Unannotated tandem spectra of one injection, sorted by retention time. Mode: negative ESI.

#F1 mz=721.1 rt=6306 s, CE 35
531.2:50 574.1:44 575.1:520 603.2:72 647.0:999 676.1:309 677.0:955

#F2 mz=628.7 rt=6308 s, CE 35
336.7:310 481.9:187 482.7:999

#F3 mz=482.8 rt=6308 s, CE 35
191.0:52 336.8:999

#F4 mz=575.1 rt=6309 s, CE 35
501.2:176 519.1:47 530.4:164 531.2:999

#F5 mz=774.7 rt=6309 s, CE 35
336.8:82 482.6:331 628.4:999 684.6:49

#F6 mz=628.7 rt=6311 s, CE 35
336.8:244 482.6:999

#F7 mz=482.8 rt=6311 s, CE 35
190.9:54 336.7:999

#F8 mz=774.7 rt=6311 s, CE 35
336.8:78 482.0:50 482.8:262 627.7:124 628.5:999 684.7:50

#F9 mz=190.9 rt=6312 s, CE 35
146.8:999

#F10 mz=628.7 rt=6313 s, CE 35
336.2:50 336.9:250 481.9:236 482.7:999 537.7:45

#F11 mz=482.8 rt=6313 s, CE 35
336.8:999

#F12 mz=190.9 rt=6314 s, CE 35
146.8:999

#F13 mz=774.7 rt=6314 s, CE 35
336.9:67 482.8:255 628.5:999 684.6:57

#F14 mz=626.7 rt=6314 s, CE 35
334.9:172 336.9:70 480.1:255 480.7:999 482.2:101 482.8:261 535.7:577 536.7:716 551.7:51 552.7:581 570.2:63 570.8:64 581.9:68 582.7:220

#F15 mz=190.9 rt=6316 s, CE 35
146.9:999

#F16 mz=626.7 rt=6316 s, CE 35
334.8:156 336.8:104 480.6:999 482.6:268 535.7:164 536.7:461 552.7:443 570.4:100 582.0:76 582.7:142

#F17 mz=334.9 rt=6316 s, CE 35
145.0:100 146.9:62 188.9:456 190.9:488 261.0:72 290.2:86 290.9:999 308.7:64

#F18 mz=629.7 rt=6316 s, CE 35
336.8:306 337.8:168 482.6:893 483.6:999 539.7:165 585.8:73

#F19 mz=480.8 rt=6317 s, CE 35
190.9:47 334.8:999 336.8:469 374.8:83 392.7:128 434.8:97 436.7:838 454.3:43

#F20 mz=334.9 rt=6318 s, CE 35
144.9:70 147.0:43 188.9:491 190.9:497 261.0:57 288.8:53 290.8:999 304.9:41 308.7:45 316.9:42

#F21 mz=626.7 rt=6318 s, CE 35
334.9:163 336.8:123 480.6:999 482.6:243 535.7:230 536.8:454 552.7:594 580.4:75 582.0:53 582.7:175 608.5:63

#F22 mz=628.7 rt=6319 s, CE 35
336.8:146 337.9:192 482.6:479 483.6:999 495.7:41 539.7:272 585.6:94 611.5:65

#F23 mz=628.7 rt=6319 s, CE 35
336.7:141 476.0:102 482.6:297 483.7:189 484.6:999 540.6:139 577.7:98 584.3:116 586.0:111 586.7:128 587.6:225 603.9:110 612.6:320 617.2:286

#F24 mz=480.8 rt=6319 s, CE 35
190.8:57 290.9:73 334.9:952 336.8:433 374.8:126 392.7:137 407.1:50 434.8:94 436.7:999 462.6:52

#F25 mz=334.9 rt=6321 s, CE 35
144.9:51 188.9:390 190.9:440 260.9:57 288.8:78 290.9:999 308.8:62

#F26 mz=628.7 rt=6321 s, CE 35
336.9:305 337.9:119 482.6:999 483.6:605 539.8:214 558.8:43 583.9:95 585.8:41 611.7:62 615.7:63

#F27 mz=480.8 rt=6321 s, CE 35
334.2:71 334.8:670 336.9:401 374.8:92 392.8:56 434.6:101 436.8:999 452.7:43 462.7:53

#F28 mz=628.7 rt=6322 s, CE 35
337.0:79 338.1:46 338.9:126 482.7:102 484.6:999 540.7:115 584.8:102 586.0:93 586.8:50 587.6:46 599.6:48 608.4:68 612.4:135 617.1:54

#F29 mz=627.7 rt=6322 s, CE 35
335.8:172 337.0:119 480.7:518 481.7:999 482.8:108 537.7:362 553.6:163 572.1:111 583.7:171 584.7:128 600.6:97 604.2:107 605.7:180 609.6:194

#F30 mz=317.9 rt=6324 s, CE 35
127.9:97 171.9:999 243.8:40 271.8:45 273.8:462 299.8:88

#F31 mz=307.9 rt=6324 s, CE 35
263.8:999 289.9:135

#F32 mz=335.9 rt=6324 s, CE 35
189.9:357 190.9:177 261.8:64 289.8:54 291.8:999 317.7:70

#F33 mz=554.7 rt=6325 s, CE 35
408.9:271 464.9:54 479.8:117 480.7:999 497.9:64 498.6:118 508.6:51 509.7:74 510.7:147 545.4:46

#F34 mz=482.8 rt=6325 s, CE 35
336.8:531 337.8:999 437.9:113 439.6:298 440.8:95 453.1:69 454.1:52 461.9:55 465.6:150

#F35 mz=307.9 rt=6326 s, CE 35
263.8:999 289.8:148

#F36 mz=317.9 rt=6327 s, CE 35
127.9:152 171.9:999 244.0:62 271.9:81 273.8:530 299.8:94

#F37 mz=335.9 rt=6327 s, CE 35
189.9:243 190.9:133 261.8:62 291.8:999 317.9:61

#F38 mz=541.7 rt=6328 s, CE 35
435.8:633 451.2:179 451.9:999 453.8:60 466.9:63 467.8:76 495.9:72 497.2:332 497.9:487 498.8:85 511.8:58 514.9:98 519.7:264 527.3:94

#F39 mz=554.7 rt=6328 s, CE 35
408.7:270 464.7:77 480.8:999 492.8:58 498.4:163 508.7:44 509.6:80 510.7:148 524.8:51 536.7:63

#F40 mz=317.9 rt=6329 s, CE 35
127.9:98 171.8:999 243.9:64 271.9:75 273.8:531 299.9:70

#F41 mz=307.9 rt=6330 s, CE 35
263.8:999 289.9:132

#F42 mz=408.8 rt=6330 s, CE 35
334.9:56 362.7:288 364.8:999 380.8:57

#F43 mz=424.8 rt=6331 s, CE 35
279.1:57 307.0:101 334.9:358 336.8:999 379.0:47 380.0:225 380.8:691 393.8:77 397.2:71 397.9:54 406.8:511 407.7:95 411.3:73 424.9:112

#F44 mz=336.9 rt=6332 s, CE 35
146.9:122 190.9:999 262.9:81 292.9:590

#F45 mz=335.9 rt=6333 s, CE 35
189.9:322 190.9:102 262.0:66 289.8:40 290.8:73 291.8:999 317.9:116

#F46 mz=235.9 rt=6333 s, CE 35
145.9:999 191.7:124

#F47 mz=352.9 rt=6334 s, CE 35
190.9:54 218.8:94 262.8:999 264.9:94 308.9:246 310.7:46 320.8:127 325.8:63 332.9:41 334.8:744 335.9:128 352.7:46

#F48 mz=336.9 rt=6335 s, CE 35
146.9:136 190.9:999 262.9:74 290.8:44 292.8:715

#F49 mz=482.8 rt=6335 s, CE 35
292.9:40 336.8:999 438.8:96

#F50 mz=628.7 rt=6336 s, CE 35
336.8:238 482.1:274 482.8:999 538.4:79 554.1:69 555.0:79 557.8:80 582.3:53 583.5:85 584.8:82 585.8:53 593.0:54 605.9:65 610.7:103

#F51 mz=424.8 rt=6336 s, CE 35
334.9:397 336.9:999 352.9:42 379.4:197 380.8:772 381.6:40 388.5:73 389.6:73 394.7:52 397.1:56 406.8:290 407.7:102 424.6:106

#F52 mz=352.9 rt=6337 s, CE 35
191.0:76 262.9:999 264.7:105 280.7:52 306.9:143 309.8:45 310.8:50 320.7:322 325.0:44 332.8:124 334.8:702 335.9:340 342.9:43 352.8:91

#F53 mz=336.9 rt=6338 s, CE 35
146.9:135 190.9:999 262.8:74 290.8:41 292.8:604

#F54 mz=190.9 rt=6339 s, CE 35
146.9:999

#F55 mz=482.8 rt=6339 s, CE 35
336.9:999 409.0:71 437.0:41 438.9:93 439.7:43 460.5:59 464.9:75 474.0:75

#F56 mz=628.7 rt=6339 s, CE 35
336.8:177 482.2:459 482.8:999 538.7:150 554.8:98 567.0:89 575.7:100 582.6:141 583.9:96 584.7:254 597.9:142 606.7:104 610.6:165 611.7:91

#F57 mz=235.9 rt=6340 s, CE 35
145.9:999 191.5:50

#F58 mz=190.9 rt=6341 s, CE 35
146.8:999

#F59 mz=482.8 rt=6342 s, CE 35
190.9:65 336.9:999 408.9:53 420.7:40 437.1:69 438.9:66 439.9:57 452.4:71 464.8:46

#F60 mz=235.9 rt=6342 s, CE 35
145.9:999 191.8:68

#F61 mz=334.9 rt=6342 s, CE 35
188.9:411 189.9:42 191.0:316 263.5:44 288.9:169 290.8:999 303.8:98 308.9:61 316.8:151 317.8:80

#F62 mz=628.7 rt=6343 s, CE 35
337.0:362 482.6:999 543.6:95 554.9:114 583.7:94 584.6:287 585.6:70 586.8:76 591.7:136 598.9:62 600.7:60 606.0:141 610.7:58 619.3:151

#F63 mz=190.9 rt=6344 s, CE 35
146.9:999

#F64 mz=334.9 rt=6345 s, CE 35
146.9:43 188.9:440 190.9:420 261.0:63 263.9:47 288.8:191 290.9:999 303.9:107 304.8:64 308.3:69 308.9:84 316.8:73 317.9:56

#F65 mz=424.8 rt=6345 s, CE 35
334.9:259 336.9:999 352.5:51 378.9:74 380.8:336 393.7:64 396.0:46 397.8:116 402.5:98 403.3:87 406.7:317 407.8:168 415.4:50

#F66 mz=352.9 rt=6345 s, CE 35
191.1:60 235.0:49 262.8:999 264.8:127 306.7:51 308.1:43 308.9:157 311.9:42 320.8:147 334.8:554 335.9:229 338.9:49

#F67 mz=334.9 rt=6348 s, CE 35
189.0:345 190.8:300 261.0:62 288.9:121 290.8:999 303.8:56 304.9:72 308.9:64 316.9:122 317.8:76

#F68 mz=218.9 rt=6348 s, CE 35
130.9:167 174.9:999

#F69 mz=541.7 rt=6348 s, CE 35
435.7:194 451.8:734 495.9:136 497.6:999 498.5:69 500.7:116 511.9:53 513.8:102 514.8:128 518.9:128 520.0:141 523.5:408 527.2:95 541.7:81

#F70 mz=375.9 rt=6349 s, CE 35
301.8:88 329.8:85 330.8:56 331.9:999 343.7:43 348.7:67 357.8:91 363.5:60

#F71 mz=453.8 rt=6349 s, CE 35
305.9:128 307.9:999 335.9:61 363.8:81 365.3:89 380.1:71 393.7:64 409.7:519 421.9:174 426.9:119 427.9:114 435.7:308 436.9:225 444.4:156

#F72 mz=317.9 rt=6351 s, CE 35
127.9:62 172.0:935 260.7:58 271.7:81 273.9:999 287.7:103 299.8:203 318.1:49

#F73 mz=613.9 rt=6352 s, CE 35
523.8:493 541.4:392 559.8:164 565.9:241 567.9:311 569.4:999 583.5:320 586.6:276 590.2:166 591.8:274 592.4:157 594.4:150 595.7:392 604.6:223

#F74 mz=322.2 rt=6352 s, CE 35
175.9:99 222.2:999 237.3:217 275.8:82 277.4:348 278.3:413 279.0:487 292.0:154 292.9:184 294.4:380 303.9:315 306.5:454 307.4:879 322.4:88

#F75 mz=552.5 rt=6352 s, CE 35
477.7:468 478.8:278 505.6:271 507.1:490 507.9:795 508.7:999 515.8:280 528.8:189 529.5:298 530.6:289 533.7:196 534.8:450 538.9:266 543.0:327

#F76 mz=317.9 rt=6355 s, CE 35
127.8:176 171.9:999 271.8:95 273.8:552 287.8:240 299.8:181 303.1:59

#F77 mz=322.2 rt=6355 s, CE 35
222.0:999 223.1:213 237.0:114 278.0:846 278.9:864 291.8:263 292.9:192 294.1:487 295.2:176 303.8:955 304.8:300 306.2:701 307.3:678 322.4:491

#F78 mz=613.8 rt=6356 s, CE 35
278.0:180 523.5:444 551.8:253 568.6:192 569.7:999 570.5:173 576.9:367 578.2:172 582.1:386 585.8:205 586.6:192 590.1:686 595.7:667 605.0:301

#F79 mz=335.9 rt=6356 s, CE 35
189.9:65 191.0:47 274.0:47 291.3:115 291.9:999 303.9:87 305.8:41 317.7:124

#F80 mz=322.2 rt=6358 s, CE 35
222.1:885 234.0:129 234.7:105 236.9:346 264.9:129 278.0:455 291.8:107 294.2:328 294.8:144 303.9:906 304.8:315 306.2:999 307.2:948 322.1:433

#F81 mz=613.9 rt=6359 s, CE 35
523.8:188 540.7:210 567.7:133 569.0:180 569.7:999 570.8:318 577.3:220 578.2:312 582.6:227 583.7:127 591.8:233 592.8:139 595.7:253 599.5:216

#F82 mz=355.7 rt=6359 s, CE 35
260.1:119 269.1:81 280.8:67 285.2:75 302.8:76 309.0:64 309.8:166 311.3:77 312.0:393 333.4:207 337.8:999 346.3:86 346.9:154 355.9:228

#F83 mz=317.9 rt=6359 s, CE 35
128.0:79 171.9:999 257.9:81 271.7:141 273.8:945 275.8:79 287.8:261 289.9:75 290.9:70 292.0:46 300.1:188

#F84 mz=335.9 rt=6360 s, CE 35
189.8:291 190.9:120 262.0:101 289.9:105 291.3:163 292.0:999 303.9:174 306.0:64 317.9:251 326.4:60

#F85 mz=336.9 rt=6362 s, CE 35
146.9:156 190.9:999 262.8:103 290.9:62 292.8:645 318.9:41 319.7:73

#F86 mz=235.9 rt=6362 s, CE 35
145.8:999 191.9:76

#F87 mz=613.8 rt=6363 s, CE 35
523.9:493 542.8:203 552.9:260 567.6:493 568.5:442 569.4:619 574.5:280 577.3:274 578.2:998 585.2:517 586.6:366 591.3:999 595.6:998 604.2:245

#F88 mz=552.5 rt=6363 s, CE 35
437.5:317 463.0:100 477.7:402 478.7:447 507.9:331 508.9:999 524.7:198 525.9:191 529.8:923 531.1:850 533.3:107 537.4:175 539.3:576 543.6:229

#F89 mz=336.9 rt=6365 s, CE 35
146.8:97 190.9:999 263.0:53 292.9:705 310.9:50 318.9:98 319.8:212

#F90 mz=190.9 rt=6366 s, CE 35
146.9:999

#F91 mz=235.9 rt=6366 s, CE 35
145.9:999 190.6:54 191.7:92

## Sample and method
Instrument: LTQ-FT (Thermo Fisher Scientific)
Sample: a blank or control run
Study: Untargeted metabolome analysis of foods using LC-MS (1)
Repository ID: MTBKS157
